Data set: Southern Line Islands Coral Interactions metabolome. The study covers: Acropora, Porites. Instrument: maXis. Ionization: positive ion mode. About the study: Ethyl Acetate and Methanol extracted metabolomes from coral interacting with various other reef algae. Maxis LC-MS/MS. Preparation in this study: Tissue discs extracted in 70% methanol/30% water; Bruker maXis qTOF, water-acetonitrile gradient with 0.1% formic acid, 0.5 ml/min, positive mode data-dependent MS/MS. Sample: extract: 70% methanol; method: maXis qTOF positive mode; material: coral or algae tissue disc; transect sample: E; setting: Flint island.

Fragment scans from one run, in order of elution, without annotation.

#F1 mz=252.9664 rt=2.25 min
mass/charge,Relative intensity
138.9674,0.39
155.0822,0.44
156.9790,0.39
165.9230,0.37
174.9857,0.41
176.9156,0.30
197.9119,0.34
198.9299,1.00
199.9443,0.35
208.9220,0.52
209.9272,0.44
216.9279,0.83
216.9355,0.31
217.9282,0.36
230.9097,0.35
234.9512,0.60
235.9483,0.35
252.9667,0.44

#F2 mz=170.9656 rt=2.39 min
mass/charge,Relative intensity
100.9530,0.25
104.9982,0.33
116.9318,1.00
118.9340,0.44
119.9163,0.11
134.9420,0.63
138.9462,0.19
154.9508,0.35

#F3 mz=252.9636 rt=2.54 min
mass/charge,Relative intensity
112.0258,0.22
136.0617,0.26
136.9034,0.29
138.9604,0.22
156.9691,0.23
160.8933,0.33
164.9273,0.33
168.1352,0.33
173.0351,0.28
179.0851,0.38
198.9299,1.00
200.9334,0.29
212.1014,0.25
216.9389,0.48
217.9441,0.25
225.8718,0.25
234.9495,0.25
236.9431,0.25

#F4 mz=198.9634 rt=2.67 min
mass/charge,Relative intensity
116.9319,0.22
120.9576,0.25
122.9458,0.23
131.9904,0.24
135.0953,0.26
138.9517,1.00
138.9768,0.29
140.9594,0.29
142.9823,0.27
148.9477,0.33
156.9643,0.21
156.9723,0.34
157.9631,0.29
160.9918,0.24
171.0354,0.25
174.9744,0.49
175.9814,0.26
192.9815,0.21

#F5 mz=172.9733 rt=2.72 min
mass/charge,Relative intensity
88.0086,0.29
88.9635,0.33
105.0717,0.28
106.9903,0.28
116.9289,0.32
117.0416,0.20
119.0114,0.28
125.9782,0.34
126.9697,0.25
128.1025,0.23
128.9668,0.23
134.9427,0.29
134.9959,0.23
138.9507,0.64
140.9523,0.30
152.9555,0.24
156.9624,1.00
166.9630,0.28

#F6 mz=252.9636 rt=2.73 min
mass/charge,Relative intensity
110.0418,0.33
113.0921,0.30
134.9437,0.45
173.9290,0.50
174.9805,0.34
194.9079,0.33
195.9178,0.39
198.9301,1.00
200.9249,0.33
203.9180,0.42
208.9233,0.36
210.0743,0.46
216.9387,0.96
218.9059,0.38
228.8939,0.38
234.9492,0.39
235.9545,0.35
237.9029,0.32

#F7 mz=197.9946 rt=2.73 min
mass/charge,Relative intensity
86.0812,0.50
96.9462,0.38
106.9920,0.21
108.9962,0.31
116.9706,0.24
120.9549,0.59
122.9562,0.34
134.9381,0.41
138.9541,0.78
139.0214,0.19
140.9644,0.45
144.9644,0.31
156.9636,0.82
157.0215,0.41
157.9609,0.39
158.9754,0.38
174.9704,1.00
190.9162,0.39

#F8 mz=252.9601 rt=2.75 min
mass/charge,Relative intensity
120.9540,0.31
128.9487,0.31
134.9427,0.31
139.0777,0.32
139.1105,0.42
156.9691,0.32
170.9105,0.35
187.0284,0.31
193.1502,0.37
198.9261,1.00
200.9313,0.31
210.9175,0.44
215.9476,0.38
216.9387,0.58
216.9725,0.34
228.0816,0.32
234.9481,0.58
252.9570,0.61

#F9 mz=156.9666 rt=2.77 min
mass/charge,Relative intensity
89.9498,0.30
97.9599,1.00
106.9652,0.33
106.9923,0.40
109.0751,0.21
114.9921,0.29
115.9722,0.40
116.9296,0.24
116.9769,0.72
117.9541,0.24
118.9809,0.33
124.9756,0.30
125.9775,0.39
133.9799,0.25
138.9790,0.30
139.0166,0.22
152.9529,0.30
156.9665,0.22

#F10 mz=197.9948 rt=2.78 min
mass/charge,Relative intensity
50.0746,0.29
106.9961,0.36
116.9323,0.28
120.9583,0.73
121.9605,0.31
122.9605,0.36
134.9436,0.28
138.9555,0.40
138.9621,0.66
139.9618,0.33
140.9688,0.28
152.9603,0.39
156.9619,1.00
156.9889,0.50
157.9574,0.52
158.9702,0.54
169.0809,0.29
174.9780,0.67

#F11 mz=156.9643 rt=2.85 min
mass/charge,Relative intensity
86.9476,0.38
88.9522,0.91
97.9561,1.00
101.9474,0.31
106.9632,0.68
110.1107,0.37
114.9496,0.28
115.9686,0.81
116.9728,0.32
117.9586,0.30
124.9757,0.65
125.0128,0.47
125.9693,0.40
133.9757,0.37
134.9543,0.34
136.9430,0.27
142.9828,0.38
152.9556,0.45

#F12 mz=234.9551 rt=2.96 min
mass/charge,Relative intensity
132.9502,0.20
136.9173,0.25
138.9621,0.29
146.9722,0.25
148.1254,0.40
150.0915,0.28
152.9259,0.25
154.9384,0.31
158.9728,0.27
163.0005,0.31
171.0067,0.34
174.9857,0.21
176.9023,0.37
182.9786,0.22
194.9106,0.26
198.9347,0.59
210.9088,0.35
216.9425,1.00

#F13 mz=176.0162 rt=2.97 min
mass/charge,Relative intensity
92.9071,0.44
97.9540,0.54
106.9961,0.34
116.9318,0.46
120.9276,0.63
120.9538,0.37
121.9408,0.45
122.9461,0.48
122.9959,0.42
138.9504,1.00
139.9805,0.37
140.9614,0.47
141.1130,0.28
143.0394,0.20
156.9651,0.86
157.9606,0.45
158.9613,0.94
164.9732,0.62

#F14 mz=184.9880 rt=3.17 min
mass/charge,Relative intensity
97.9599,0.31
98.9596,0.62
98.9810,0.30
106.9632,0.43
115.9670,1.00
116.9304,0.55
116.9490,0.28
116.9741,0.50
117.9607,0.39
118.9376,0.40
120.9551,0.37
124.9733,0.35
128.9373,0.43
133.9785,0.47
137.9650,0.31
142.9894,0.43
166.9578,0.32
174.9778,0.43

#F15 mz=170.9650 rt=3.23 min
mass/charge,Relative intensity
116.9331,1.00
134.9426,0.26
134.9703,0.28
153.9144,0.14

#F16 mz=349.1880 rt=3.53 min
mass/charge,Relative intensity
98.1017,0.35
115.0860,0.30
135.1391,0.25
161.0623,0.32
205.1388,0.30
212.9222,0.23
217.0779,0.28
219.9552,0.37
223.0714,0.22
234.1082,0.30
238.8891,0.21
242.2941,0.25
257.1120,0.21
261.1392,0.28
267.8295,0.29
288.9053,0.27
311.8608,0.21
349.1869,1.00

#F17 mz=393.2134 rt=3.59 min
mass/charge,Relative intensity
149.0262,0.67
175.0251,0.73
191.1113,0.50
205.1360,0.59
209.1146,1.00
219.0913,0.64
221.1257,0.69
225.1094,0.50
234.0352,0.77
244.1317,0.52
257.1153,0.69
267.2599,0.50
285.1087,0.52
319.3816,0.88
347.3754,0.69
354.8865,0.53
355.8883,0.55
372.8888,0.61

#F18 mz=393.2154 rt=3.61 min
mass/charge,Relative intensity
113.1089,0.66
119.0873,0.66
122.9627,1.00
140.1476,0.73
149.0270,0.93
164.9271,0.70
173.0349,0.75
201.1194,0.68
205.1360,0.66
231.1001,0.66
269.1144,0.71
273.9156,0.93
289.9109,0.84
303.8536,0.79
309.1639,0.77
311.1794,0.80
313.1873,0.68
329.8955,0.79

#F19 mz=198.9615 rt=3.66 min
mass/charge,Relative intensity
104.9086,0.35
116.9297,0.32
119.9251,0.36
120.9510,0.74
122.9473,0.62
123.9491,0.55
128.0665,0.32
134.9681,0.45
138.9252,0.30
138.9533,1.00
138.9909,0.49
140.9633,0.33
148.9501,0.36
156.9566,0.34
156.9792,0.34
158.9714,0.31
158.9869,0.34
174.9740,0.97

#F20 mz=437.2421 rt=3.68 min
mass/charge,Relative intensity
98.0270,0.71
120.0777,0.86
199.0532,0.71
210.1234,0.82
233.9562,0.86
235.0748,0.71
246.9294,0.82
247.0670,0.69
302.8867,0.63
307.0994,0.84
318.2944,0.80
331.9124,0.82
338.3651,0.80
375.0907,0.90
382.2868,0.80
393.6552,0.82
414.0400,0.71
435.2091,1.00

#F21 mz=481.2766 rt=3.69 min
mass/charge,Relative intensity
129.1069,0.98
266.9576,1.00
269.0266,0.84
277.1071,0.90
300.8475,0.56
337.8638,0.84
345.0537,0.60
360.0345,0.78
369.1780,0.76
374.8402,0.64
376.3097,0.84
386.8964,0.76
398.8532,0.64
400.9866,0.76
405.3826,0.88
430.8355,0.70
434.2754,0.56
479.2657,0.60

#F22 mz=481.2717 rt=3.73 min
mass/charge,Relative intensity
127.0504,0.79
217.0809,0.47
269.1537,0.55
274.8883,0.49
298.8611,0.62
301.7376,0.66
330.8217,0.75
348.9277,0.47
350.8860,0.57
358.8268,0.45
379.1255,0.85
383.1470,0.62
384.9607,0.55
388.8128,1.00
417.7780,0.51
441.3337,0.62
445.8777,0.70
479.2784,0.96

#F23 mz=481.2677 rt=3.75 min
mass/charge,Relative intensity
223.1459,0.08
240.1398,0.09
338.8814,0.13
339.2259,0.09
366.8336,0.15
370.8432,0.14
374.8284,0.11
390.4709,0.22
394.4294,0.10
399.8156,0.14
410.2014,0.10
412.8743,0.12
419.4640,0.17
429.1515,0.11
444.8446,0.12
463.8194,0.13
479.2397,0.10
481.2643,1.00

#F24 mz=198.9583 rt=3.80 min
mass/charge,Relative intensity
101.9514,0.31
106.9921,0.33
112.0047,0.31
116.9254,0.41
116.9735,0.72
120.9473,0.30
122.9518,0.34
123.1151,0.37
128.0170,0.40
138.9561,0.39
139.9523,0.30
140.8909,0.43
142.0628,0.29
156.9671,1.00
157.9593,0.39
158.9623,0.43
174.9827,0.43
176.9781,0.41

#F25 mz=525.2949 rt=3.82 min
mass/charge,Relative intensity
146.0687,0.30
223.1251,0.34
295.1226,0.24
321.1219,0.19
338.1490,0.25
357.2753,0.30
374.9248,0.18
378.3316,0.28
411.1815,0.23
412.7651,0.23
413.2707,0.20
417.8473,0.26
418.3438,0.30
440.1973,0.20
454.9382,0.27
473.8345,0.21
484.1842,0.18
525.2883,1.00

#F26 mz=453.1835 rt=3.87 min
mass/charge,Relative intensity
134.9240,0.19
212.8961,0.15
233.0861,0.17
248.1202,0.18
252.8533,0.20
265.1282,0.26
277.1049,0.18
277.1355,0.31
306.0849,0.18
313.2155,0.20
321.1219,1.00
322.1306,0.26
344.1407,0.18
359.8717,0.20
402.8775,0.20
408.1559,0.21
451.2477,0.28
451.3704,0.16

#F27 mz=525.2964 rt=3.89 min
mass/charge,Relative intensity
210.1463,0.70
288.1516,0.79
329.2020,0.84
338.1417,0.77
345.9377,0.75
364.3790,0.89
369.2199,0.64
377.2561,0.64
383.1783,0.75
384.9062,0.70
386.9628,0.88
402.8658,1.00
434.7855,0.71
452.7841,0.64
456.1871,0.73
468.1975,0.68
482.1892,0.73
523.2900,0.86

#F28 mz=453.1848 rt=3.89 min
mass/charge,Relative intensity
136.0756,0.19
152.0730,0.18
161.0599,0.19
243.0912,0.20
249.1096,0.22
260.1123,0.19
263.1160,0.70
266.1354,0.24
277.1349,0.19
303.1058,0.30
321.1229,1.00
322.1275,0.69
323.1461,0.19
335.3732,0.20
361.1644,0.19
362.1447,0.21
380.1804,0.23
451.2550,0.32

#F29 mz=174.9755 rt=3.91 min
mass/charge,Relative intensity
81.9909,0.32
102.9546,0.35
102.9950,0.32
103.0940,0.27
107.0455,0.25
120.9428,0.37
134.9380,0.27
136.9802,0.42
138.9543,1.00
140.9475,0.31
156.9631,0.97
159.0932,0.14
166.9629,0.42
174.9747,0.73

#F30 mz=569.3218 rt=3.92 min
mass/charge,Relative intensity
197.0588,0.98
290.1754,0.82
297.1296,0.61
297.1536,0.61
349.8057,0.67
370.8892,0.47
396.4637,0.39
405.9316,1.00
427.4503,0.68
450.8465,0.72
454.9296,0.61
466.2959,0.88
466.8204,0.84
467.9435,0.84
518.0944,0.40
522.0432,0.77
539.1153,0.58
567.3461,0.54

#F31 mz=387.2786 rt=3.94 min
mass/charge,Relative intensity
112.0087,0.18
149.0228,0.17
176.1406,0.18
179.1221,0.21
185.0113,0.17
203.1028,0.15
205.1332,1.00
206.1310,0.28
208.1314,0.17
220.2180,0.18
233.0557,0.16
239.8867,0.14
265.8592,0.18
268.0542,0.15
328.8876,0.15
336.9164,0.15
344.8573,0.14
355.1338,0.17

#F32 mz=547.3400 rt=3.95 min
mass/charge,Relative intensity
115.9673,0.37
117.0931,0.36
117.9627,0.26
133.0845,1.00
176.9895,0.30
343.7236,0.29
354.8638,0.30
359.9585,0.34
384.8082,0.39
395.0103,0.25
415.8517,0.31
419.3169,0.35
444.1644,0.27
450.8546,0.32
454.7552,0.28
474.8223,0.34
476.8064,0.38
513.6684,0.27

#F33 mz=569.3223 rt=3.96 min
mass/charge,Relative intensity
83.8905,0.06
135.0004,0.05
263.2923,0.07
295.8993,0.10
318.8094,0.04
331.7057,0.06
350.8712,0.05
360.0608,0.05
394.7892,0.05
397.9672,0.05
399.8355,0.04
410.8264,0.04
445.4367,0.10
454.8108,0.05
508.2522,0.05
510.2958,0.05
537.1624,0.04
569.3171,1.00

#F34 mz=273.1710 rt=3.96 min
mass/charge,Relative intensity
129.0684,0.34
138.0655,0.29
143.0012,0.25
166.9243,0.27
171.0327,0.28
171.1108,0.30
172.0702,0.31
174.0943,0.35
181.9516,0.30
185.0277,0.26
185.1199,1.00
186.1312,0.25
198.1270,0.45
198.9328,0.29
200.9502,0.26
205.1162,0.30
256.1733,0.31
269.9249,0.28

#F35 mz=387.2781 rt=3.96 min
mass/charge,Relative intensity
127.9764,0.18
147.1146,0.19
149.0278,0.25
178.1207,0.27
195.9066,0.20
197.0951,0.17
203.1427,0.19
205.1336,1.00
206.1293,0.15
211.1429,0.15
216.8875,0.16
263.9289,0.27
290.9083,0.22
304.0134,0.22
315.8666,0.24
323.2383,0.15
328.8951,0.17
345.2089,0.15

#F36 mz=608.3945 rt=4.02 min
mass/charge,Relative intensity
115.0774,0.71
133.0907,0.84
177.1033,0.80
178.1176,0.62
188.9875,0.66
221.1433,0.75
265.1586,0.71
314.9012,0.84
351.2026,0.89
371.2223,0.52
459.2778,0.52
480.4943,1.00
480.7561,0.59
492.4960,0.57
506.5478,0.68
507.7984,0.50
527.2075,0.68
552.7866,0.59

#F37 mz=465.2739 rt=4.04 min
mass/charge,Relative intensity
121.1135,0.36
158.0842,0.25
164.0183,0.23
173.0138,0.23
175.1514,0.21
211.0617,0.20
222.1627,0.27
227.1428,0.23
261.1712,0.23
295.2385,0.24
308.0099,0.22
319.2309,0.24
337.2562,0.21
395.9998,0.23
428.8625,0.20
436.2554,0.31
463.2430,0.20
465.2688,1.00

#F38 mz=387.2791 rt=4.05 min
mass/charge,Relative intensity
178.1242,0.14
179.1265,0.15
196.1377,0.09
202.7796,0.08
203.1369,0.09
205.0049,0.10
205.0903,0.09
205.1320,1.00
206.1317,0.31
206.1606,0.09
252.1007,0.09
261.9213,0.10
267.8686,0.11
276.8087,0.09
323.2274,0.08
336.8617,0.08
352.1658,0.11
381.0654,0.09

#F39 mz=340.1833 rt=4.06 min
mass/charge,Relative intensity
118.9982,0.44
156.1422,0.77
205.1331,0.44
214.8637,0.46
215.1672,0.72
246.0791,0.59
249.9438,0.56
251.0526,0.79
255.8816,0.87
267.8881,0.62
277.0439,0.39
293.8689,0.61
294.2136,1.00
296.8618,0.80
300.8876,0.56
313.2084,0.48
336.8727,0.38
337.6711,0.77

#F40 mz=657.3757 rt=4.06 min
mass/charge,Relative intensity
287.1455,0.60
317.0276,0.69
398.0145,0.64
426.9194,0.62
432.8658,0.71
437.8575,0.84
463.0179,0.89
489.0000,1.00
519.2454,0.69
526.4495,0.89
535.9402,0.64
547.1021,0.62
548.6115,0.89
561.1430,0.60
566.2559,0.71
572.3153,0.60
643.8768,0.60
655.3818,0.76

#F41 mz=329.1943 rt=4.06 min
mass/charge,Relative intensity
121.0807,0.82
126.0942,0.65
128.9802,0.65
129.1022,0.84
144.0765,1.00
156.9290,0.92
177.1141,0.88
197.0643,0.76
198.1274,0.88
202.8987,0.90
208.9477,0.78
214.8812,0.71
231.9117,0.94
232.9069,0.84
233.9164,0.67
255.8784,0.69
295.9298,0.75
310.8950,0.67

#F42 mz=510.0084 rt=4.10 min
mass/charge,Relative intensity
141.0657,0.64
185.1225,0.50
238.1024,0.54
289.1491,0.50
299.0540,0.55
319.8871,0.50
340.9400,0.77
342.0176,0.62
380.8288,0.57
380.8754,0.57
395.8696,0.54
398.2412,0.51
411.4964,0.73
445.9536,0.53
466.8119,0.64
474.9139,0.55
507.8619,0.58
508.2836,1.00

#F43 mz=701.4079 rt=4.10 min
mass/charge,Relative intensity
131.0818,0.89
133.0856,0.57
177.1168,0.68
259.1203,0.91
329.1840,0.73
414.2747,0.77
458.8904,1.00
527.9580,0.57
548.6259,0.89
550.3381,0.82
559.8053,0.82
570.7028,0.91
572.7872,0.64
608.7355,0.75
621.9371,0.75
627.4887,0.80
666.2955,0.84
699.3517,0.75

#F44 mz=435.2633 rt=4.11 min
mass/charge,Relative intensity
205.1276,0.68
220.8684,0.57
222.9854,0.66
233.0681,0.58
247.9906,0.74
253.1416,0.57
264.9095,0.52
277.9260,0.69
284.8838,0.55
295.1944,0.75
299.1435,0.52
299.9529,0.88
361.8834,0.78
366.1287,0.60
369.9278,0.60
395.1967,0.54
432.8662,0.68
433.2382,1.00

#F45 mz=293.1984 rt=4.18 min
mass/charge,Relative intensity
89.0668,0.34
142.1268,0.42
157.0789,0.34
160.1323,1.00
176.9421,0.35
194.0835,0.33
196.0042,0.39
197.9400,0.42
208.1202,0.33
212.0944,0.57
214.1469,0.43
220.9425,0.38
221.0845,0.40
230.1075,0.57
248.0942,0.38
258.1346,0.52
266.9089,0.34
277.0973,0.37

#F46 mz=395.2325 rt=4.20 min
mass/charge,Relative intensity
102.0659,0.55
131.0659,0.51
133.0863,1.00
144.0754,0.42
173.0769,0.50
177.1107,0.86
179.1277,0.52
209.1033,0.47
263.1277,0.51
298.9440,0.55
307.1552,0.47
312.9764,0.52
318.9695,0.44
337.1595,0.44
348.0883,0.41
362.9407,0.48
365.8700,0.44
372.8122,0.50

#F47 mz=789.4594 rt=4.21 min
mass/charge,Relative intensity
133.0902,0.25
463.3654,0.33
482.7884,0.18
559.2877,0.23
581.7392,0.23
591.7282,0.16
600.4749,0.23
606.8662,0.25
618.7449,0.19
619.4630,0.15
620.8062,0.24
652.8324,0.15
696.4053,0.26
697.0725,0.21
710.7170,0.18
717.5728,0.19
718.9223,0.15
789.4495,1.00

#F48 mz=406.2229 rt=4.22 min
mass/charge,Relative intensity
102.0639,0.76
133.0924,0.68
166.0947,0.58
203.0887,0.80
213.8643,0.62
221.1435,0.55
222.1391,0.61
225.1124,0.59
237.1144,0.69
262.1340,0.66
275.1820,0.58
318.9052,0.63
321.1982,0.58
324.0294,0.62
345.6748,0.72
345.9857,0.77
368.8795,1.00
404.2050,0.66

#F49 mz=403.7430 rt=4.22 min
mass/charge,Relative intensity
124.0797,0.72
133.0890,0.75
175.0540,0.53
207.1506,0.85
208.0999,0.92
220.9334,0.60
223.1250,0.50
252.1576,0.53
259.9409,0.72
264.9010,0.87
300.8324,0.63
319.2322,0.52
335.1581,0.60
341.2155,0.55
341.2412,0.50
351.8634,0.63
361.9476,0.65
383.1781,1.00

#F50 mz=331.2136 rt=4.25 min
mass/charge,Relative intensity
109.0979,0.70
144.9067,0.73
159.0655,0.70
161.9374,1.00
173.9576,0.53
180.0075,0.56
195.0327,0.64
196.9106,0.92
220.8801,0.78
227.1025,0.56
229.0351,0.58
230.9095,0.83
241.1801,0.64
244.8598,0.75
293.1766,0.61
294.9821,0.64
300.9427,0.63
301.1120,0.58

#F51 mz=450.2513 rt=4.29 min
mass/charge,Relative intensity
166.0923,0.10
184.1057,0.13
188.0996,0.10
251.0876,0.09
280.8536,0.10
318.1737,0.09
337.8967,0.09
338.2407,0.09
340.1872,0.09
348.8016,0.11
349.3333,0.09
359.9967,0.10
368.6696,0.09
388.0992,0.09
422.3102,0.10
447.2408,0.10
447.7376,0.11
450.2462,1.00

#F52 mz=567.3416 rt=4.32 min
mass/charge,Relative intensity
132.9846,0.23
176.0325,0.29
266.8600,0.27
270.9134,0.21
347.1012,0.21
352.3679,0.32
366.8451,0.23
386.9042,0.21
394.0976,0.27
412.4256,0.24
417.8270,0.21
421.8112,0.28
460.8069,0.24
495.1107,0.29
495.8151,0.19
500.8579,0.31
503.7127,0.29
567.3352,1.00

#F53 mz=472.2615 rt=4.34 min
mass/charge,Relative intensity
121.1378,0.14
134.0978,0.14
144.0779,0.16
147.0760,0.16
177.1115,0.16
210.2618,0.15
305.9216,0.17
315.9586,0.17
324.0583,0.13
331.6767,0.14
372.1131,0.17
380.8987,0.18
385.3789,0.14
395.6954,0.14
398.3008,0.16
403.3414,0.17
469.2623,0.15
472.2546,1.00

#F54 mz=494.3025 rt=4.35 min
mass/charge,Relative intensity
102.0660,0.76
144.0742,0.70
166.0922,0.68
210.1204,0.67
302.8728,0.74
338.9987,0.65
353.3100,0.59
354.4032,0.61
362.8875,0.62
363.9157,0.68
366.3954,1.00
386.4541,0.61
401.9556,0.85
413.1575,0.64
448.2304,0.62
451.0327,0.88
458.9801,0.62
476.7982,0.68

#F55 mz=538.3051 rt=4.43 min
mass/charge,Relative intensity
45.9089,0.46
210.1148,0.51
388.8878,0.46
395.4779,0.44
418.2627,0.64
424.4726,0.61
448.1211,0.49
454.7645,0.45
455.2315,0.44
461.9828,0.59
480.4847,1.00
498.4938,0.65
498.9937,0.94
507.9860,0.44
510.5075,0.44
510.9168,0.45
531.2745,0.58
535.7476,0.47

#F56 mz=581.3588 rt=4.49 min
mass/charge,Relative intensity
133.0625,0.69
133.0878,0.77
244.9378,0.85
265.9048,0.77
292.1587,0.62
361.7090,1.00
365.8087,0.90
413.2583,0.96
418.2987,0.94
428.8380,0.62
446.8532,0.71
451.5058,0.69
454.9209,0.56
458.5363,0.60
460.8706,0.90
526.3218,0.67
578.2682,0.94
579.4366,0.58

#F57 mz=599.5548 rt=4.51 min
mass/charge,Relative intensity
127.0369,0.71
140.1433,0.81
195.0329,0.77
300.8463,0.62
305.1422,0.67
330.8724,0.62
382.9056,0.71
400.8031,0.88
441.2627,0.79
457.7314,0.87
464.8101,0.71
472.0036,0.71
478.7253,0.75
485.7182,0.69
487.4411,0.65
487.9842,1.00
511.7805,0.90
596.3374,0.77

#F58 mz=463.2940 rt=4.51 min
mass/charge,Relative intensity
156.0652,0.41
159.1133,0.70
161.1349,0.48
186.1095,0.41
199.1458,0.42
211.1371,0.44
213.1621,0.65
225.1543,0.42
227.1469,1.00
241.1985,0.50
243.1812,0.49
255.1786,0.48
320.2517,0.43
337.0519,0.48
337.2535,0.96
338.2808,0.43
359.1851,0.42
412.2844,0.69

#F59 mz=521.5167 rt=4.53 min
mass/charge,Relative intensity
160.0613,0.30
205.0963,0.31
263.0954,0.34
326.3303,0.37
332.3223,0.33
386.8690,0.30
393.0316,0.31
410.8508,0.31
413.2637,0.30
424.4783,0.69
451.4877,0.43
452.7886,0.38
453.9964,0.38
463.2798,0.31
463.9997,0.33
498.4981,0.88
507.4989,1.00
521.5116,0.38

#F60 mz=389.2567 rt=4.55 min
mass/charge,Relative intensity
110.9812,0.13
113.9637,0.10
148.0455,0.16
149.0253,0.12
192.8599,0.17
205.1106,0.13
205.1303,0.13
228.9030,0.14
286.7109,0.10
295.0954,0.10
300.8924,0.15
302.8452,0.10
312.9975,0.20
313.8679,0.11
330.9813,0.22
331.2058,0.12
346.9233,0.11
389.2516,1.00

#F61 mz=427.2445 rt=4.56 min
mass/charge,Relative intensity
131.0819,0.82
140.1430,0.72
225.1544,0.72
235.1267,0.76
255.1120,0.82
282.8953,0.74
330.8907,0.94
334.9544,0.82
342.8649,0.72
344.8542,0.72
353.8864,0.83
356.0614,0.80
356.8542,0.72
366.9138,0.78
368.0661,1.00
387.8797,0.83
397.3641,0.94
412.2964,0.72

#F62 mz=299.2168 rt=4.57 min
mass/charge,Relative intensity
59.9107,0.44
111.0483,0.50
126.9652,0.44
181.0212,0.52
182.0993,0.50
184.1102,1.00
185.1211,0.69
197.1171,0.46
198.0631,0.47
198.1209,0.72
204.9395,0.62
222.9409,0.49
227.1267,0.45
231.9331,0.55
233.0711,0.44
243.1502,0.50
254.1946,0.64
260.9171,0.65

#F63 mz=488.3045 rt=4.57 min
mass/charge,Relative intensity
104.1069,0.17
160.1166,0.16
173.0036,0.21
185.1171,0.19
239.1539,0.18
347.1790,0.16
354.8792,0.19
369.2429,0.25
375.1638,0.24
379.8545,0.22
392.8182,0.17
398.8134,0.18
411.7549,0.18
413.2603,0.18
428.8552,0.16
448.8499,0.17
470.2671,0.19
488.2975,1.00

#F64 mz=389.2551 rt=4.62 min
mass/charge,Relative intensity
127.0346,0.35
146.0927,0.52
149.0224,1.00
149.0472,0.35
206.0578,0.34
206.1321,0.35
239.2492,0.44
254.9147,0.31
286.1044,0.34
289.1287,0.34
300.8670,0.60
304.3326,0.47
319.1505,0.32
320.9094,0.25
328.8950,0.33
336.9312,0.40
347.8838,0.47
387.2380,0.59

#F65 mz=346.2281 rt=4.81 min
mass/charge,Relative intensity
102.0578,0.31
105.0715,0.13
116.0762,0.25
131.0908,0.13
158.1190,0.28
172.1353,0.17
172.9379,0.14
174.0786,0.14
179.0181,0.15
186.0766,0.13
199.9721,0.14
230.1395,1.00
234.0258,0.15
256.1903,0.14
261.1454,0.14
269.9147,0.17
286.2023,0.20
317.1692,0.16

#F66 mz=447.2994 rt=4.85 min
mass/charge,Relative intensity
108.0879,0.93
164.9194,0.90
209.1376,0.90
212.1504,0.72
229.1738,0.72
233.0831,0.82
243.1748,0.75
254.0035,0.72
269.1406,1.00
294.8797,0.81
307.2003,0.70
318.8874,0.88
319.2464,0.97
341.0574,0.77
385.8710,0.81
399.3300,0.72
428.8751,0.72
433.2428,0.75

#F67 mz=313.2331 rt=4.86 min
mass/charge,Relative intensity
105.0757,0.24
110.0605,0.27
147.9993,0.26
171.1237,0.25
172.1119,0.43
185.1138,0.27
186.1202,0.58
197.1118,0.27
210.8768,0.25
212.0664,0.29
212.1388,0.33
248.0595,0.26
268.2095,1.00
269.2128,0.27
281.9284,0.31
290.9013,0.29
296.1995,0.29
313.2303,0.99

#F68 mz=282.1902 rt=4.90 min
mass/charge,Relative intensity
98.9949,0.23
105.0330,0.19
117.0653,0.20
123.1283,0.16
133.1040,0.23
154.0676,0.20
163.0615,0.18
178.9785,0.26
184.1102,1.00
185.1120,0.71
186.1475,0.16
200.8826,0.18
205.0934,0.18
209.0860,0.23
210.1320,0.16
212.1439,0.19
222.9290,0.19
280.1935,0.17

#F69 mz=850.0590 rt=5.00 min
mass/charge,Relative intensity
75.1028,0.54
222.1454,0.29
267.1269,0.30
376.2173,0.28
479.7803,0.41
547.7783,0.24
630.6992,0.22
646.8510,0.26
647.7017,0.27
692.6868,0.24
696.4635,0.36
713.5057,0.46
727.4919,0.26
727.7173,0.22
807.9978,1.00
809.0015,0.31
809.9968,0.28
816.1403,0.27

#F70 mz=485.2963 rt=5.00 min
mass/charge,Relative intensity
111.0442,0.33
117.0546,0.33
237.1669,0.35
249.1174,0.40
264.1588,0.36
286.1418,0.33
337.2558,0.59
338.2550,0.35
348.6606,0.36
358.9441,0.41
405.7196,0.44
407.1038,0.43
408.3738,0.34
412.2818,1.00
419.8273,0.33
430.2993,0.73
466.3105,0.53
483.7819,0.36

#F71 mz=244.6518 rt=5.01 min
mass/charge,Relative intensity
97.0677,0.86
132.1024,1.00
135.0557,0.79
137.1317,0.77
140.1421,0.81
149.9672,0.67
157.9906,0.68
158.0632,0.67
161.1357,0.96
183.0971,0.81
185.0305,0.86
186.0878,0.86
205.1276,0.79
207.1431,0.91
218.9353,0.81
224.1521,0.79
226.1811,0.79
228.2321,0.72

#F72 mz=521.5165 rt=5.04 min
mass/charge,Relative intensity
224.1193,0.36
254.1370,0.39
262.1117,0.40
338.1638,0.33
348.9912,0.34
377.4650,0.37
420.7982,0.38
424.4832,0.52
434.5118,0.37
435.5247,0.34
442.4833,0.67
451.4839,0.55
480.9883,0.33
481.3900,0.33
498.5006,1.00
498.9934,0.34
502.6056,0.37
510.0218,0.37

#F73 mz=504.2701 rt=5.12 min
mass/charge,Relative intensity
115.0797,0.32
261.9312,0.33
277.1004,0.33
325.0408,0.28
372.8890,0.36
392.1718,0.31
392.3098,0.33
400.0584,0.36
436.8880,0.33
442.2836,0.26
445.1260,0.32
458.2640,0.28
462.8214,0.26
470.2584,0.43
471.2689,0.26
472.2632,0.26
487.4217,0.40
504.2631,1.00

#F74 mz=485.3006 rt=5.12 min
mass/charge,Relative intensity
133.0856,0.38
230.2509,0.40
255.2010,0.42
295.1534,0.47
318.1061,0.38
330.1995,0.38
331.0282,0.35
352.9995,0.43
397.6973,0.35
412.2850,0.92
413.2842,0.46
416.2216,0.41
422.0483,0.38
428.8580,0.38
430.2985,1.00
446.8612,0.43
470.2843,0.41
483.3569,0.36
